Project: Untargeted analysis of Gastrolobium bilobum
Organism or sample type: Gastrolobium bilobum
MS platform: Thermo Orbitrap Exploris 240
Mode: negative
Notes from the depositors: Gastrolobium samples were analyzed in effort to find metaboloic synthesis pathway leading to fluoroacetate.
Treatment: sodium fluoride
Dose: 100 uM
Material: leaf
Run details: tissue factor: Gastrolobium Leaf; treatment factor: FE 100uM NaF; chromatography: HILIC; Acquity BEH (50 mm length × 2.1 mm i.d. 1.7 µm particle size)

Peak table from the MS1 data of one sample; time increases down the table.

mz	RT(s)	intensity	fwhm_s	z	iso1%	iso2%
314.109	80	2.3e5	2	1	15	-
427.161	80	1.1e5	1	1	28	-
351.057	80	1.0e5	1	-	-	-
311.135	80	9.8e4	2	-	-	-
322.972	80	7.8e4	1	-	-	-
214.996	80	4.7e5	3	-	-	-
190.888	80	8.9e4	8	-	-	-
437.122	80	1.4e5	1	-	-	-
245.984	80	1.3e5	3	-	-	-
164.072	80	7.8e4	1	-	-	-
255.037	81	3.6e5	2	1	17	-
453.198	81	7.9e4	1	-	-	-
328.125	81	7.5e4	2	-	-	-
360.095	81	5.6e4	2	-	-	-
341.110	81	5.6e4	1	-	-	-
447.151	81	5.1e5	1	1	22	-
464.141	81	4.4e5	1	1	26	7
208.061	81	1.3e5	2	-	-	-
442.887	81	1.0e5	2	-	-	-
391.115	81	6.8e4	2	-	-	-
553.179	81	5.6e4	1	-	-	-
341.015	81	1.6e5	1	-	-	-
364.982	81	1.1e5	2	-	-	-
515.138	81	5.6e4	1	-	-	-
337.960	81	2.9e5	2	-	-	-
315.016	81	2.6e5	3	-	-	-
208.986	81	1.8e5	3	-	-	-
108.020	81	1.3e5	2	-	-	-
313.947	81	1.2e5	2	-	-	-
288.925	81	1.2e5	2	-	-	-
266.023	81	9.1e4	2	-	-	-
227.060	81	7.4e4	2	-	-	-
402.984	81	5.6e5	2	1	17	17
392.956	81	1.3e5	2	-	-	-
150.018	81	1.3e5	2	-	-	-
294.961	81	9.8e4	2	-	-	-
348.859	81	8.5e4	3	-	-	-
325.042	81	3.4e5	2	1	15	-
276.899	81	1.7e5	2	-	-	-
185.926	81	1.1e5	3	-	-	-
470.972	81	8.1e4	2	-	-	-
400.989	81	6.1e4	1	-	-	-
220.018	81	5.6e4	7	-	-	-
250.951	82	2.0e5	2	-	-	-
279.954	82	1.9e5	2	-	-	-
187.003	82	1.0e5	2	-	-	-
341.954	82	8.2e4	2	-	-	-
509.013	82	7.7e4	1	-	-	-
273.918	82	5.6e4	1	-	-	-
152.023	82	3.4e5	2	-	-	-
215.025	82	2.4e5	3	-	-	-
341.085	82	1.1e5	1	-	-	-
215.019	82	8.6e4	2	-	-	-
329.937	82	7.2e4	2	-	-	-
303.918	82	6.0e4	2	-	-	-
248.080	82	3.0e5	2	2	33	-
286.928	82	2.9e5	2	-	-	-
364.944	82	1.6e5	2	-	-	-
271.921	82	1.3e5	4	-	-	-
317.830	82	8.7e4	2	-	-	-
497.167	82	8.6e4	2	-	-	-
295.960	82	7.9e4	2	-	-	-
265.851	82	7.1e4	8	-	-	-
357.880	82	6.1e4	2	-	-	-
321.904	82	1.0e5	3	-	-	-
338.967	82	9.7e4	1	-	-	-
362.074	82	8.2e4	1	-	-	-
315.833	82	9.7e4	2	-	-	-
261.025	82	1.5e5	2	-	-	-
275.880	82	1.1e5	5	-	-	-
309.070	82	1.1e5	1	-	-	-
267.035	82	1.1e5	1	-	-	-
239.042	82	8.0e4	1	-	-	-
249.929	82	7.3e4	1	-	-	-
308.154	82	7.0e4	1	-	-	-
162.893	82	6.8e4	5	-	-	-
222.910	82	9.4e4	1	-	-	-
465.153	82	5.8e4	1	-	-	-
227.937	82	5.8e4	1	-	-	-
187.889	82	5.7e4	3	-	-	-
271.005	83	1.5e5	2	-	-	-
492.172	83	8.7e4	2	-	-	-
441.198	83	7.5e4	1	-	-	-
212.882	83	7.2e4	1	-	-	-
245.053	83	5.2e5	1	1	16	-
475.182	83	4.2e5	1	1	30	-
210.041	83	4.0e5	1	1	11	-
120.032	83	1.7e5	2	-	-	-
331.933	83	8.2e4	4	-	-	-
241.072	83	6.5e4	2	-	-	-
229.874	83	6.4e4	5	-	-	-
368.085	83	5.6e4	1	-	-	-
271.030	83	5.2e5	2	-	-	-
140.010	83	1.9e5	2	-	-	-
189.004	83	6.5e4	2	-	-	-
89.015	83	6.2e4	2	-	-	-
235.926	83	5.9e5	4	-	-	-
114.031	83	4.5e5	2	-	-	-
302.967	83	2.8e5	2	-	-	-
285.909	83	2.2e5	3	-	-	-
321.027	83	1.3e5	2	-	-	-
415.006	83	8.0e4	1	-	-	-
194.017	83	7.1e4	2	-	-	-
173.926	83	4.1e5	3	-	-	-
256.962	83	3.9e5	2	-	-	-
158.034	83	3.8e5	2	-	-	-
129.936	83	1.9e5	3	-	-	-
473.125	83	1.8e5	1	-	-	-
97.004	83	1.6e5	2	-	-	-
337.063	83	1.6e5	2	-	-	-
281.950	83	1.5e5	3	-	-	-
239.903	83	1.3e5	3	-	-	-
225.897	83	1.2e5	3	-	-	-
227.053	83	2.7e5	1	-	-	-
202.929	83	1.1e5	6	-	-	-
495.107	83	6.6e4	2	-	-	-
353.054	83	6.6e4	2	-	-	-
353.037	84	1.5e5	2	-	-	-
102.949	84	1.2e5	5	-	-	-
240.998	84	1.0e5	3	-	-	-
324.073	84	7.6e4	2	-	-	-
257.914	84	6.3e4	2	-	-	-
297.965	84	5.8e4	2	-	-	-
195.010	84	4.9e5	2	1	7	-
225.024	84	4.8e5	2	-	-	-
436.987	84	6.5e4	2	-	-	-
248.080	84	2.0e5	1	-	-	-
351.057	84	1.9e5	2	-	-	-
245.984	84	1.3e5	3	-	-	-
254.935	84	1.0e5	1	-	-	-
256.933	84	6.8e4	2	-	-	-
336.859	84	2.2e5	5	-	-	-
242.015	84	1.7e5	3	-	-	-
370.955	84	9.0e4	2	-	-	-
250.922	84	5.5e4	4	-	-	-
349.867	84	1.2e5	6	-	-	-
168.067	84	8.8e4	2	-	-	-
144.943	84	5.9e4	5	-	-	-
255.019	85	2.7e5	4	-	-	-
341.835	85	1.4e5	3	-	-	-
364.872	85	5.6e4	3	-	-	-
340.837	85	1.2e5	3	-	-	-
256.021	85	1.1e5	4	-	-	-
68.996	85	9.0e4	4	-	-	-
224.909	85	8.8e4	3	-	-	-
211.082	85	3.4e5	3	1	11	-
228.073	85	2.0e5	2	-	-	-
529.154	85	9.1e4	1	-	-	-
422.131	85	8.0e4	3	-	-	-
350.073	85	6.8e4	1	-	-	-
51.241	85	6.3e4	1	-	-	-
237.008	85	5.6e4	3	-	-	-
451.138	85	4.7e5	1	1	21	33
429.177	85	2.5e5	2	1	32	12
279.070	85	1.2e5	3	-	-	-
141.868	85	1.2e5	2	-	-	-
253.031	85	1.1e5	4	-	-	-
128.960	85	8.7e4	3	-	-	-
306.058	85	7.1e4	3	-	-	-
203.051	85	1.2e5	2	-	-	-
126.881	85	1.0e5	2	-	-	-
366.857	85	6.9e4	4	-	-	-
254.008	85	6.1e4	1	-	-	-
315.113	85	1.3e5	2	1	25	-
68.996	85	7.7e4	1	-	-	-
287.090	85	4.4e5	2	1	13	35
201.053	85	3.8e5	3	-	-	-
339.838	85	3.5e5	4	-	-	-
365.106	85	1.5e5	2	-	-	-
335.891	85	1.4e5	5	-	-	-
168.989	85	6.6e4	10	-	-	-
297.119	86	6.8e5	2	1	15	-
165.077	86	2.5e5	2	-	-	-
207.919	86	1.6e5	3	-	-	-
335.125	86	7.2e4	2	-	-	-
212.885	86	5.7e4	2	-	-	-
128.878	86	5.5e4	3	-	-	-
191.855	86	3.5e5	2	-	-	-
386.841	86	3.0e5	3	-	-	-
326.830	86	7.4e4	3	-	-	-
338.859	86	6.2e4	3	-	-	-
170.871	86	3.2e5	3	-	-	-
197.890	86	3.1e5	3	-	-	-
421.165	86	2.9e5	2	1	36	21
172.868	86	2.6e5	3	-	-	-
185.866	86	2.0e5	3	-	-	-
155.874	86	1.4e5	2	-	-	-
199.887	86	9.1e4	2	-	-	-
241.899	86	8.2e4	2	-	-	-
216.877	86	2.7e5	2	-	-	-
146.966	86	2.4e5	2	-	-	-
258.916	86	1.9e5	3	-	-	-
182.897	86	1.2e5	3	-	-	-
168.836	86	7.9e4	2	-	-	-
143.865	86	7.3e4	2	-	-	-
224.804	86	6.6e4	2	-	-	-
408.823	86	6.0e4	2	-	-	-
325.862	86	5.5e4	6	-	-	-
180.900	86	3.0e5	3	-	-	-
158.847	86	1.3e5	3	-	-	-
263.067	86	1.3e5	2	-	-	-
170.833	86	1.1e5	2	-	-	-
166.833	86	1.1e5	3	-	-	-
376.812	86	1.1e5	2	-	-	-
157.872	86	1.0e5	2	-	-	-
136.910	86	9.2e4	3	-	-	-
326.903	86	7.4e4	2	-	-	-
172.831	86	6.6e4	2	-	-	-
68.996	87	9.8e4	2	-	-	-
299.090	87	7.1e4	2	-	-	-
265.068	87	5.9e4	2	-	-	-
451.219	87	9.7e4	2	-	-	-
326.109	87	1.8e5	1	-	-	-
468.209	87	1.5e5	2	1	23	-
142.897	87	6.0e4	6	-	-	-
495.147	87	5.7e4	2	-	-	-
69.241	87	2.1e5	1	-	-	-
147.066	87	1.7e5	2	-	-	-
403.115	87	1.6e5	1	-	-	-
93.008	87	4.3e5	1	-	-	-
171.066	87	3.5e5	1	-	-	-
309.119	87	1.4e5	2	-	-	-
670.171	87	9.0e4	3	-	-	-
345.096	88	3.6e5	1	1	14	37
355.125	88	2.8e5	1	1	11	-
423.112	88	9.1e4	2	-	-	-
170.997	88	5.7e4	1	-	-	-
191.020	88	3.2e5	3	-	-	-
385.147	88	1.5e5	1	-	-	-
189.858	88	1.1e5	1	-	-	-
342.104	88	1.1e5	2	-	-	-
364.125	88	6.2e4	1	-	-	-
66.010	88	1.0e5	3	-	-	-
381.115	88	6.0e4	1	-	-	-
77.004	88	2.8e5	1	-	-	-
224.866	88	5.7e4	1	-	-	-
385.114	88	5.5e4	2	-	-	-
343.140	89	1.2e5	1	-	-	-
688.163	89	1.1e5	3	-	-	-
223.065	89	9.5e4	1	-	-	-
187.098	89	6.3e4	2	-	-	-
173.046	89	6.2e4	3	-	-	-
691.149	89	5.6e4	2	-	-	-
659.138	89	5.9e5	3	1	30	38
355.104	89	3.6e5	1	1	17	-
69.241	89	2.4e5	1	-	-	-
175.061	89	1.9e5	2	-	-	-
273.025	89	9.1e4	2	-	-	-
441.140	89	6.2e4	1	-	-	-
669.167	89	2.8e5	3	-	-	-
175.025	89	1.0e5	5	-	-	-
69.352	89	6.4e4	2	-	-	-
202.074	89	5.7e4	2	-	-	-
99.009	89	3.4e5	1	-	-	-
388.092	89	4.1e5	1	1	15	-
371.102	89	2.0e5	1	-	-	-
361.073	89	1.6e5	2	1	31	37
415.234	89	5.7e4	2	-	-	-
165.023	89	1.3e5	6	-	-	-
99.009	89	3.7e5	2	-	-	-
237.025	89	3.6e5	5	1	13	-
269.031	89	2.8e5	1	1	10	-
222.935	89	6.8e4	1	-	-	-
215.039	89	6.5e4	2	-	-	-
205.932	89	6.5e4	1	-	-	-
85.029	89	6.4e4	6	-	-	-
111.009	90	1.6e5	4	-	-	-
251.021	90	1.2e5	2	-	-	-
263.938	90	7.0e4	1	-	-	-
204.088	90	6.9e5	2	1	10	-
423.143	90	1.4e5	1	-	-	-
261.000	90	8.5e4	2	-	-	-
450.162	90	4.1e5	1	1	24	-
436.110	90	5.6e4	1	-	-	-
267.083	90	2.3e5	2	-	-	-
240.064	90	9.8e4	2	-	-	-
93.008	90	4.8e5	2	-	-	-
421.137	90	1.2e5	1	-	-	-
98.907	90	9.7e4	5	-	-	-
373.117	90	8.3e4	2	-	-	-
230.999	90	5.9e4	7	-	-	-
68.996	90	1.2e5	3	-	-	-
235.082	91	2.6e5	2	1	12	-
390.108	91	1.6e5	2	-	-	-
230.104	91	1.3e5	1	-	-	-
719.150	91	1.2e5	1	-	-	-
300.076	91	7.1e4	1	-	-	-
483.154	91	6.7e4	1	-	-	-
287.008	91	5.7e5	1	1	10	-
130.051	91	7.0e4	2	-	-	-
363.089	91	5.8e4	2	-	-	-
184.061	91	5.0e5	2	1	11	-
283.068	91	9.4e4	1	-	-	-
449.203	91	9.0e4	1	-	-	-
376.088	91	8.2e4	1	-	-	-
96.977	91	7.1e4	1	-	-	-
593.151	91	6.8e5	2	1	31	11
118.993	91	1.8e5	11	-	-	-
166.051	91	1.5e5	1	-	-	-
411.130	91	7.3e4	1	-	-	-
240.911	91	6.0e4	1	-	-	-
656.147	91	1.4e5	2	1	32	-
629.128	91	1.0e5	2	-	-	-
188.035	92	3.9e5	1	1	15	-
413.218	92	2.1e5	1	1	25	-
93.021	92	1.3e5	2	-	-	-
459.224	92	9.6e4	1	-	-	-
144.992	92	6.8e4	7	-	-	-
267.073	92	6.0e4	2	-	-	-
343.080	92	5.8e4	1	-	-	-
221.067	92	2.3e5	2	-	-	-
370.099	92	1.3e5	1	-	-	-
201.035	92	6.1e4	2	-	-	-
181.018	92	4.2e5	3	1	8	-
209.067	92	1.2e5	2	-	-	-
231.946	92	1.2e5	2	-	-	-
227.057	92	7.9e4	2	-	-	-
93.008	92	5.1e5	1	-	-	-
363.029	92	2.5e5	1	-	-	-
252.051	92	1.5e5	1	-	-	-
217.098	92	1.0e5	1	-	-	-
253.998	92	8.5e4	1	-	-	-
353.000	92	8.0e4	1	-	-	-
306.016	92	7.4e4	8	-	-	-
285.086	92	7.1e4	1	-	-	-
353.109	92	5.6e4	1	-	-	-
284.062	92	3.3e5	1	-	-	-
323.089	92	2.1e5	1	-	-	-
199.038	92	1.7e5	2	-	-	-
407.110	92	1.1e5	1	-	-	-
68.996	92	1.1e5	1	-	-	-
342.971	92	9.5e4	1	-	-	-
393.078	92	7.3e4	1	-	-	-
207.919	92	7.1e4	3	-	-	-
431.016	92	6.6e4	1	-	-	-
231.920	92	6.5e4	1	-	-	-
199.887	92	6.0e4	2	-	-	-
257.043	92	2.6e5	1	-	-	-
401.109	92	1.9e5	1	1	22	-
418.099	92	1.8e5	1	-	-	-
391.080	92	1.6e5	1	-	-	-
351.120	92	1.3e5	2	-	-	-
344.968	92	7.6e4	1	-	-	-
247.072	93	3.6e5	2	1	12	-
197.890	93	1.5e5	3	-	-	-
189.034	93	9.8e4	1	-	-	-
170.871	93	4.0e5	3	-	-	-
180.900	93	2.7e5	3	-	-	-
172.868	93	2.5e5	3	-	-	-
166.833	93	1.7e5	2	-	-	-
376.812	93	7.5e4	2	-	-	-
259.040	93	7.3e4	2	-	-	-
326.830	93	6.3e4	3	-	-	-
271.921	93	5.5e4	7	-	-	-
158.847	93	2.2e5	3	-	-	-
146.966	93	2.0e5	2	-	-	-
371.098	93	1.8e5	1	-	-	-
388.089	93	1.8e5	1	-	-	-
155.874	93	1.6e5	3	-	-	-
361.070	93	1.6e5	1	-	-	-
168.836	93	1.6e5	3	-	-	-
172.830	93	1.5e5	3	-	-	-
551.140	93	1.2e5	1	-	-	-
408.823	93	6.3e4	2	-	-	-
370.114	93	5.6e4	1	-	-	-
214.880	93	2.9e5	2	-	-	-
170.833	93	2.0e5	3	-	-	-
386.841	93	2.0e5	5	-	-	-
258.916	93	1.9e5	3	-	-	-
216.877	93	1.2e5	2	-	-	-
126.881	93	1.0e5	2	-	-	-
157.872	93	9.8e4	3	-	-	-
141.868	93	9.6e4	2	-	-	-
182.993	93	7.3e4	2	-	-	-
174.829	93	6.5e4	2	-	-	-
174.865	93	6.5e4	2	-	-	-
243.171	93	6.1e4	1	-	-	-
185.866	93	1.7e5	2	-	-	-
340.838	93	1.3e5	4	-	-	-
192.929	93	1.1e5	2	-	-	-
326.903	93	8.8e4	2	-	-	-
143.865	93	6.7e4	2	-	-	-
248.887	93	6.3e4	2	-	-	-
126.905	93	6.2e4	8	-	-	-
257.819	93	3.5e5	2	-	-	-
259.816	93	1.2e5	1	-	-	-
169.834	93	1.0e5	1	-	-	-
167.837	93	1.0e5	1	-	-	-
182.897	93	9.4e4	3	-	-	-
195.811	93	8.3e4	2	-	-	-
224.803	93	6.3e4	3	-	-	-
366.857	93	5.6e4	3	-	-	-
255.822	93	3.5e5	2	-	-	-
252.018	93	2.1e5	2	-	-	-
68.996	93	1.3e5	1	-	-	-
197.808	93	1.1e5	2	-	-	-
188.861	93	7.6e4	2	-	-	-
339.838	94	5.5e5	7	-	-	-
100.934	94	2.9e5	3	-	-	-
341.835	94	2.0e5	7	-	-	-
